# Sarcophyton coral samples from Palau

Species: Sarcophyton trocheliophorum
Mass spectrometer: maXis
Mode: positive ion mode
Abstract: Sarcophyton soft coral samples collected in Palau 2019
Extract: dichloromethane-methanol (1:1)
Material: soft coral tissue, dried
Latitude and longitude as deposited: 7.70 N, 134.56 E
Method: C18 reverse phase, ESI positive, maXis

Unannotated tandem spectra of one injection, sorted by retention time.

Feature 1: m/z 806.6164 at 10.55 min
806.6155 100
804.8654 1
804.6035 3
803.6109 6
765.5155 1
740.5773 1
739.5698 4
738.5714 7
725.5619 1
499.3351 1
496.3080 1
255.1932 1
226.9335 2
128.0778 1

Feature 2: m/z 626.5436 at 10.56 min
626.5463 100
624.5177 10
624.4632 8
624.0331 7
623.4632 10
623.0336 20
565.4581 4
561.5023 7
560.4991 27
369.2334 3
311.2119 5
300.2198 4
99.0101 5
84.9930 5

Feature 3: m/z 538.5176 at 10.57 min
536.6102 2
520.5020 3
502.4925 2
283.2665 4
282.2644 17
266.2587 2
265.2562 20
264.2524 100
256.2498 2
253.2532 2
252.2519 10
95.0515 1

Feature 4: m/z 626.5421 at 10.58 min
626.5453 100
624.5206 9
624.4714 6
624.0322 7
623.4628 7
623.0286 19
565.4541 6
561.5049 18
560.5001 48
541.0085 4
369.2261 4
311.2062 3
99.0122 6
84.9944 4

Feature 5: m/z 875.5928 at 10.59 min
875.5922 100
873.6286 36
872.6269 45
871.6206 3
816.5659 5
815.5735 10
812.6048 6
807.6132 5
806.6235 13
324.1072 5
323.1005 19
305.0880 5
287.0761 3
277.0955 4

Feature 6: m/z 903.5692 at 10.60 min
903.5693 100
886.5640 16
885.5595 27
627.2713 10
626.2710 39
625.2650 97
607.2534 19
581.2739 12
566.2450 15
565.2419 33
539.2610 10
538.2545 40
537.2479 17
503.2418 16

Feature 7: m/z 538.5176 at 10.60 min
536.6083 3
521.5045 2
520.5020 3
300.3163 2
283.2709 4
282.2636 19
266.2607 2
265.2561 25
264.2530 100
262.2357 1
256.2432 1
253.2580 2
252.2530 14
95.0496 2

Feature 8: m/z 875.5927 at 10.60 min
875.5948 100
873.6273 38
872.6274 46
816.5675 4
815.5743 12
813.6196 4
812.6122 6
807.6189 12
806.6165 25
379.1667 3
323.0991 20
305.0885 5
287.0736 3
277.0908 4

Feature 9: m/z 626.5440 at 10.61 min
626.5486 100
624.5233 7
624.0365 7
623.4678 6
623.0319 21
567.4792 3
565.4568 3
561.5069 6
560.4969 12
541.0032 3
371.2468 4
369.2284 4
297.1902 3
99.0111 3

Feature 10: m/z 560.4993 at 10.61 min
560.5010 100
558.4581 50
558.4035 9
557.4521 66
532.4636 7
435.3446 14
430.3364 8
325.2038 9
303.1778 9
302.2699 8
187.1284 8
175.0856 7
159.0918 10
90.9441 6

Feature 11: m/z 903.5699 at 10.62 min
903.5707 99
886.5590 23
885.5526 24
627.2713 10
626.2723 34
625.2656 100
624.2606 13
607.2594 25
566.2435 18
565.2420 37
539.2573 14
538.2570 43
537.2481 23
503.2415 15

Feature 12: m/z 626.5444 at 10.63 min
626.5491 100
624.5100 7
624.0340 5
623.4589 5
623.0300 16
565.4584 5
560.4969 5
371.2443 5
367.2110 3
311.2112 3
309.2036 3
297.1901 3
99.0095 5
84.9933 3

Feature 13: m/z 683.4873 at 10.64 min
683.4892 59
681.5302 66
680.5281 100
618.5206 11
617.5195 26
616.5272 35
425.2836 8
424.2787 29
400.2446 16
399.2454 56
383.2458 13
361.2822 6
360.2783 12
323.2233 5

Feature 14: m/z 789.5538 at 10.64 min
789.5552 100
787.5925 16
786.5851 24
786.0551 3
731.5383 3
730.5402 4
729.5381 8
678.4263 3
677.4235 6
674.4565 2
617.4040 2
565.2944 2
297.0829 6
279.0717 7

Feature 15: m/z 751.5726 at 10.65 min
751.5721 100
749.5455 1
748.5698 1
709.5253 1
617.5102 1
616.5283 1
470.3106 1
469.3104 2

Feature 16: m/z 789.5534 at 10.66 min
789.5522 100
787.5932 16
786.5900 20
730.5347 4
729.5300 10
678.4277 3
677.4252 6
617.4022 4
505.2754 2
297.0817 5
280.0755 2
279.0695 8
261.0571 2
235.0798 3

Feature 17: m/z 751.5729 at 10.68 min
751.5721 100
470.3156 1
469.3076 2

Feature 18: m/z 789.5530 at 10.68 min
789.5530 100
787.5903 9
786.5897 13
730.5348 5
729.5284 8
677.4264 5
674.4642 2
617.4000 4
353.1477 2
298.0872 2
297.0840 6
279.0712 11
235.0785 3
207.0803 2

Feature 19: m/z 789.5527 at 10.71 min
789.5516 100
787.5914 10
786.5886 14
730.5355 5
729.5289 10
677.4246 5
674.4623 2
618.4058 2
617.4006 4
297.0831 8
280.0746 3
279.0710 13
235.0778 2
207.0823 2

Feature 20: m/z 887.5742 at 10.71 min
887.5734 25
885.6322 37
884.6278 48
870.5737 6
869.5623 10
610.2728 22
609.2683 50
608.2648 16
593.2673 8
592.2628 40
591.2608 100
559.2380 10
549.2533 8
531.2359 9

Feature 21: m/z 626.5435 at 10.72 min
626.5466 100
624.5240 20
624.0344 6
623.5227 26
623.4597 5
623.0292 17
565.4586 4
559.4712 3
369.2285 3
367.2701 9
311.2102 4
300.2178 3
144.0742 3
99.0099 4

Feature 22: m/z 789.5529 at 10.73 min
789.5532 100
787.5931 9
786.5895 14
730.5356 5
729.5347 11
677.4214 4
617.4018 6
298.0876 3
297.0842 13
279.0713 23
261.0591 4
251.0736 4
235.0798 3
233.0629 4

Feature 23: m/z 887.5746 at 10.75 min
887.5750 32
885.6349 17
884.6294 30
870.5645 9
869.5595 13
610.2735 20
609.2691 61
608.2650 14
593.2681 9
592.2614 41
591.2589 100
559.2344 10
549.2434 8
531.2347 15

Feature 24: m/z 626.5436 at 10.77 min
626.5453 100
624.5239 12
624.0354 4
623.5175 19
623.0311 17
559.4626 4
541.0075 3
369.2322 3
367.2722 9
311.2116 5
297.1911 3
109.0700 3
99.0108 5
84.9928 6

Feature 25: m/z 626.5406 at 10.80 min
626.5425 100
624.5157 21
624.0287 5
623.5142 18
623.0305 13
567.4722 2
541.0134 3
369.2309 3
367.2717 6
312.2139 3
311.2092 6
297.1907 6
99.0105 2
84.9927 8

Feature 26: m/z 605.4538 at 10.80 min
605.4537 100
603.4979 10
602.5524 3
602.4814 3
543.4652 3
355.0609 6
350.2318 4
348.2762 4
327.2189 8
322.1752 3
321.1692 9
299.0453 3
284.9946 3
239.0760 3

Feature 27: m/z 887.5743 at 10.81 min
887.5741 24
870.5665 7
869.5632 10
611.2771 4
610.2736 18
609.2700 47
608.2629 15
593.2664 8
592.2626 40
591.2596 100
559.2329 9
549.2470 8
532.2398 4
531.2372 12

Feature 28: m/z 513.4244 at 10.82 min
513.4243 100
511.4505 1
511.3954 1
356.3770 1
338.3646 1
284.2547 1
283.2496 9
274.2603 1
257.2507 1
256.2468 10
256.2142 1

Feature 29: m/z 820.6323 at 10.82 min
820.6333 100
818.5883 1
817.6081 1
753.5424 1
496.3267 1
348.1341 1

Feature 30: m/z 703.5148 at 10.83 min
703.5144 100
701.5579 2
700.5540 1
593.3907 1
592.3895 5
591.3869 16
479.2576 3
462.2793 2
444.3026 1
434.2834 2
350.1497 1
322.1547 2
304.1414 2
286.1316 1

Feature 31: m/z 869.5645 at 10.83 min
869.5626 100
867.6366 2
866.6909 1
866.6162 1
594.2795 4
593.2746 15
592.2626 26
591.2596 51
589.2245 1
534.2598 1
533.2540 3
532.2436 1
531.2388 1
104.0744 2

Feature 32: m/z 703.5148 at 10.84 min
703.5148 100
701.5626 1
593.3942 1
592.3884 5
591.3872 16
480.2624 1
479.2581 4
462.2810 1
461.2470 1
434.2806 1
350.1464 1
322.1535 1
304.1428 1
286.1292 1

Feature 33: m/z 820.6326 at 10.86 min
820.6321 100
818.6449 4
817.6078 3
816.6152 1
706.5212 1
587.5162 1
586.5134 2
557.4142 1
517.3845 1
421.2521 1
404.1919 1
348.1342 3
302.1233 1
181.0276 2

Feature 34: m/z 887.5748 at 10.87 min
887.5739 24
870.5646 6
869.5645 11
611.2764 4
610.2738 19
609.2702 49
608.2620 13
593.2668 8
592.2626 41
591.2596 100
559.2328 9
549.2478 9
532.2393 5
531.2363 12

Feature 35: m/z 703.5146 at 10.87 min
703.5139 100
701.5457 1
647.4458 1
593.3875 1
592.3908 6
591.3862 15
480.2651 1
479.2563 3
462.2787 1
434.2873 1
350.1441 1
322.1541 1
304.1415 1

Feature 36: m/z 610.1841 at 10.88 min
418.9905 10
415.0301 11
357.0573 23
356.0605 30
355.0600 100
300.0479 15
299.0481 36
284.9958 31
281.0370 19
266.9827 12
239.0773 42
221.0646 19
167.0307 13
149.0184 18

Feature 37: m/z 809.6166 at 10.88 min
809.6151 100
807.6006 1
806.5977 1
583.2522 1
527.3575 1

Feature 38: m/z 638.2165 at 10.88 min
636.5093 100
635.5122 97
635.4541 92
635.1196 48
381.2880 58
297.1947 97
295.1789 80
285.2646 45
193.1374 64
177.1379 56
151.1190 57
112.0462 53
99.0124 47
84.9901 81

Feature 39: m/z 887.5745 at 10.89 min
887.5733 20
870.5671 6
869.5640 9
610.2748 19
609.2698 47
608.2626 14
593.2659 7
592.2631 43
591.2594 100
560.2363 4
559.2340 10
549.2482 8
532.2402 4
531.2372 12

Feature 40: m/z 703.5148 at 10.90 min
703.5140 100
701.5529 2
700.5568 1
593.3911 1
592.3897 5
591.3852 15
517.3192 1
480.2610 1
479.2581 4
444.2961 1
416.2547 1
322.1505 1

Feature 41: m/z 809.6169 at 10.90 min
809.6161 100
807.6238 1
806.6087 1
583.2661 1
528.3601 1
527.3535 1

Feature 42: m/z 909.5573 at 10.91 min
909.5576 83
633.2592 8
632.2560 44
631.2543 100
614.2418 7
613.2388 15
588.2675 4
587.2625 13
582.2209 4
581.2137 13
556.2325 5
555.2347 21
538.2286 9
537.2233 24

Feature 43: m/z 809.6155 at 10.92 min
809.6154 100
807.6017 1
806.5972 1
583.2506 1
555.2126 1
527.3563 2

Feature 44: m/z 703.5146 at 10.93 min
703.5147 100
701.5714 11
701.4843 4
700.5726 4
647.4561 1
592.3856 3
591.3822 15
495.2665 2
479.2539 3
418.2516 2
417.2552 5
416.2503 18
352.2524 2
255.1941 1

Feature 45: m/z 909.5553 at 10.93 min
909.5562 87
633.2603 13
632.2555 38
631.2534 100
614.2509 5
613.2411 16
588.2634 4
587.2645 17
582.2201 7
581.2149 11
556.2424 11
555.2365 26
538.2245 8
537.2219 21

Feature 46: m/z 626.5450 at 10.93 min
626.5481 100
624.5335 3
624.0320 5
623.4960 2
623.0311 12
622.0286 2
567.4675 2
559.0206 2
339.1768 2
327.2143 2
311.2135 3
309.2080 2
99.0110 5
84.9929 3

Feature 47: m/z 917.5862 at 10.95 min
917.5862 100
887.5703 8
886.5634 31
885.5592 43
640.2845 28
639.2822 75
608.2545 8
607.2565 26
606.2454 10
580.2621 17
579.2589 35
565.2447 16
552.2704 14
503.2404 8

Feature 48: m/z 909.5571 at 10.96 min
909.5581 100
633.2625 5
632.2574 37
631.2542 79
614.2446 9
613.2415 17
588.2687 7
587.2623 17
582.2229 6
581.2133 15
556.2369 6
555.2355 32
538.2317 8
537.2233 25

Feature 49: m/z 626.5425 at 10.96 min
626.5468 100
625.0357 2
624.5253 6
624.0380 6
623.0317 14
562.5214 3
541.0059 2
372.2448 1
370.2838 2
311.2064 4
300.2182 4
298.1938 2
99.0103 4
84.9911 3

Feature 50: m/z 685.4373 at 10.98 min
685.4373 100

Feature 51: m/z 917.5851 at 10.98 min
917.5852 100
887.5670 8
886.5632 26
885.5567 43
799.5578 8
640.2859 28
639.2821 67
608.2575 10
607.2540 23
606.2484 8
580.2644 17
579.2599 31
565.2450 11
552.2709 11

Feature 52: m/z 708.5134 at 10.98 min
708.5140 3
665.4639 8
664.4572 35
663.4548 77
639.4982 3
609.3996 8
608.3961 41
607.3914 100
553.3359 8
552.3294 37
551.3268 97
496.2658 25
495.2625 75
439.1972 15

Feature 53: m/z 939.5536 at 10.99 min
939.5607 14
879.5320 13
662.2523 10
661.2488 18
660.2448 19
631.2283 11
630.2243 19
629.2260 38
628.2187 9
603.2290 30
602.2314 49
601.2298 100
574.2448 8
555.1870 13

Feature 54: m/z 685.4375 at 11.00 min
685.4371 100

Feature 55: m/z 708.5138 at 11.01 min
665.4600 8
664.4586 37
663.4545 78
609.3984 9
608.3936 44
607.3898 100
553.3333 7
552.3297 37
551.3263 98
497.2695 5
496.2650 27
495.2624 83
440.1996 4
439.1964 15

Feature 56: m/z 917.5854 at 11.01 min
917.5870 100
886.5592 22
885.5602 33
799.5536 10
685.4385 15
640.2844 35
639.2838 81
608.2566 12
607.2543 27
580.2640 27
579.2573 46
565.2443 18
552.2712 18
503.2387 10

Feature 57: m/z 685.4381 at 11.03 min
685.4376 100

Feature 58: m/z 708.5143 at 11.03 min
665.4595 8
664.4585 37
663.4545 77
609.3973 8
608.3937 42
607.3907 96
553.3329 6
552.3300 36
551.3265 100
497.2697 5
496.2661 29
495.2623 88
440.2002 5
439.1977 16

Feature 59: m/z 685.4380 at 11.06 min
685.4377 100

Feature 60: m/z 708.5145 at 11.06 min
665.4647 7
664.4588 31
663.4555 66
609.3954 9
608.3939 37
607.3915 84
553.3332 7
552.3308 37
551.3265 100
497.2711 4
496.2665 29
495.2625 98
440.2010 4
439.1977 18

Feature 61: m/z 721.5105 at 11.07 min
719.5989 10
719.5226 3
718.5916 13
703.4433 2
686.4417 5
685.4385 100
664.4650 2
663.4484 5
608.3976 3
607.3902 6
551.3259 8
495.2631 12
132.0724 2
104.0739 4

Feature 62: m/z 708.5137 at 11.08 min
705.5585 5
665.4602 9
664.4569 33
663.4537 61
639.4968 8
609.4005 6
608.3936 36
607.3918 82
553.3362 7
552.3311 40
551.3267 100
496.2651 27
495.2623 89
439.1993 15

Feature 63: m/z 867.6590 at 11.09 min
867.6592 100
865.6419 1
812.4780 1
811.4594 1
593.2773 1
592.2626 6
591.2607 16
585.3965 1
203.0443 1

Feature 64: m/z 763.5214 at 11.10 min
761.5922 18
760.5885 10
760.5510 9
639.4973 6
560.5226 6
559.5054 7
448.2880 5
393.2969 6
226.9321 6
219.0773 4
102.0939 9
102.0409 7
101.0374 100

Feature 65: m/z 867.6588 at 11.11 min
867.6589 100
865.6719 1
865.6208 1
864.6568 1
825.6212 1
811.4658 1
799.6155 1
796.5213 1
592.2592 1
591.2579 1
585.3869 1
560.5134 1
104.0762 1

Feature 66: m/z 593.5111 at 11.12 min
593.5112 100
591.4542 4
590.5518 2
590.4527 3
356.3810 3
344.3450 4
338.2646 8
337.2599 44
328.3296 2
327.3235 3
311.2997 5
310.2982 19
309.3139 2
182.0556 3

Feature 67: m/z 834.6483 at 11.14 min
834.6484 100
832.7212 1
832.6295 1
831.6328 1
563.4630 1
559.5150 1
496.3126 1

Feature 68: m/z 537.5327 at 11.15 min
537.5373 2
535.5275 1
300.2944 4
299.2920 19
284.2708 2
283.2677 23
282.2648 100
281.2805 16
264.2512 2
254.2286 1

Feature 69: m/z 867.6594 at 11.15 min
867.6588 100
865.6395 2
864.6320 3
811.4764 2
797.6033 1
796.5249 2
780.4302 1
766.5306 1
591.2593 3
533.2534 1
389.1896 1
381.1971 1
343.1819 1
299.1459 1

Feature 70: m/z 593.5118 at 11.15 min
593.5102 100
591.4910 3
591.4149 2
591.3763 2
344.3437 2
339.2733 2
338.2619 13
337.2603 45
337.2036 2
327.3202 3
311.2989 4
310.2983 14
309.3118 2
210.0903 2

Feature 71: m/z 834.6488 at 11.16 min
834.6488 100
831.6277 1
496.3223 1

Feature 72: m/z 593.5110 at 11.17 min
593.5110 100
591.4908 6
591.4134 1
590.5386 1
344.3319 1
339.2679 2
338.2638 8
337.2613 39
327.3247 2
311.3058 3
310.2984 13
309.3133 2
210.0910 4
165.0659 1

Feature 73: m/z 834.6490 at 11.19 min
834.6482 100
831.6074 1
496.3194 1

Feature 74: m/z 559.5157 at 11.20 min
559.5161 100
557.4493 1
302.2752 1

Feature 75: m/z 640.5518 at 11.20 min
640.5508 100
638.5363 42
637.5243 5
327.3256 4
323.2132 5
311.2959 3
310.2982 6
297.1939 15
261.0904 4
177.1411 5
144.0725 3
123.0861 3
109.0684 4
84.9935 15

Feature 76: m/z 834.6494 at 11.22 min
834.6480 100
832.6353 1
831.6152 1
563.4739 1
496.3218 1
226.9323 1

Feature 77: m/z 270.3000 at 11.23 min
270.2997 100
230.1226 2
227.2406 4
226.2340 8
187.1998 3
186.1999 19
184.1815 2
107.0525 2
102.0923 2
85.0629 2

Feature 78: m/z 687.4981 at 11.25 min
687.4984 82
685.5761 2
685.5185 3
685.4385 44
684.5732 3
684.5008 1
308.2081 1
281.1132 2
280.1100 12
279.1062 100
147.0841 1
133.0738 1

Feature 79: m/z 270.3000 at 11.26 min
270.2995 100
268.2481 5
254.2271 2
227.2363 3
226.2335 19
187.2029 6
186.1987 31
184.1835 3
148.0620 2
102.0940 7
100.0792 2

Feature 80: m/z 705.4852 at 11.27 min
705.4846 100
703.5422 4
702.5574 5
663.4550 4
608.3940 2
607.3893 5
552.3260 1
551.3245 3
495.2668 4
339.2765 1
319.1750 1
315.1773 2
301.0851 2
255.1926 2

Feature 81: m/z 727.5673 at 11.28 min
727.5666 100
725.5764 4
724.5736 2
724.4556 2
687.4437 2
686.4363 9
685.4375 22
589.5350 3
588.5302 5
349.1955 2
347.2072 2
320.1808 8
319.1758 59
315.1841 3

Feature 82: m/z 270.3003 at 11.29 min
270.3006 100
227.2354 4
226.2314 13
187.2029 5
186.1992 37
184.1847 3
169.0752 2
105.0400 2
102.0938 2

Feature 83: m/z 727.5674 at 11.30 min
727.5665 100
725.5730 2
724.5707 3
687.4487 2
686.4421 6
685.4386 15
589.5378 6
588.5312 11
349.1893 3
321.1853 2
320.1790 14
319.1757 67
291.1776 1
104.0749 1

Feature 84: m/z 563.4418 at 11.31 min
563.4421 100
561.5184 5
561.3686 4
560.5165 24
310.2944 2
308.1995 2
307.1902 6
283.2668 1
282.2645 5
264.2539 18
252.2459 2
237.0901 1
226.9306 1
123.0133 1

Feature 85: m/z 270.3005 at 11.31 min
270.3000 100
254.2286 4
227.2356 3
226.2333 16
187.2042 5
186.1985 43
184.1800 2
145.0747 3
107.0551 3
102.0956 3

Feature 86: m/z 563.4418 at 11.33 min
563.4409 100
561.5162 3
561.4037 2
561.3555 3
560.5179 16
308.1929 3
307.1891 9
282.2632 1
264.2509 8
226.9289 1
135.0890 1
109.0689 1
107.0530 1
105.0357 1

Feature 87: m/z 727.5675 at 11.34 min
727.5652 100
725.5923 5
724.5854 7
723.5966 2
687.4409 2
686.4395 7
685.4373 22
588.5287 2
563.4569 3
349.1888 6
320.1800 16
319.1755 82
315.1817 2
104.0763 3

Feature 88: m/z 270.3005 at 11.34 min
270.2994 100
268.2473 2
227.2349 4
226.2348 15
186.1992 28
184.1832 5
119.0564 2
103.0967 3
85.0647 2

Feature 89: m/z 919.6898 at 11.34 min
919.6898 98
917.6249 8
917.5906 6
903.5281 9
645.2336 16
644.2349 22
643.2323 58
642.2221 12
639.2861 7
627.2192 19
626.2255 34
625.2203 100
593.1954 7
551.2665 11

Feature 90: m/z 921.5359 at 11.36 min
921.5352 13
919.6903 31
904.5264 7
903.5219 9
646.2315 6
645.2305 15
644.2324 17
643.2326 41
642.2249 10
628.2214 11
627.2195 40
626.2245 42
625.2213 100
593.1951 6

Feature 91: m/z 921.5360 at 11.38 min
921.5348 8
905.5256 5
904.5277 5
903.5242 8
645.2288 13
644.2356 17
643.2349 32
642.2269 8
628.2247 10
627.2205 31
626.2263 36
625.2208 100
593.1971 6
583.2123 5
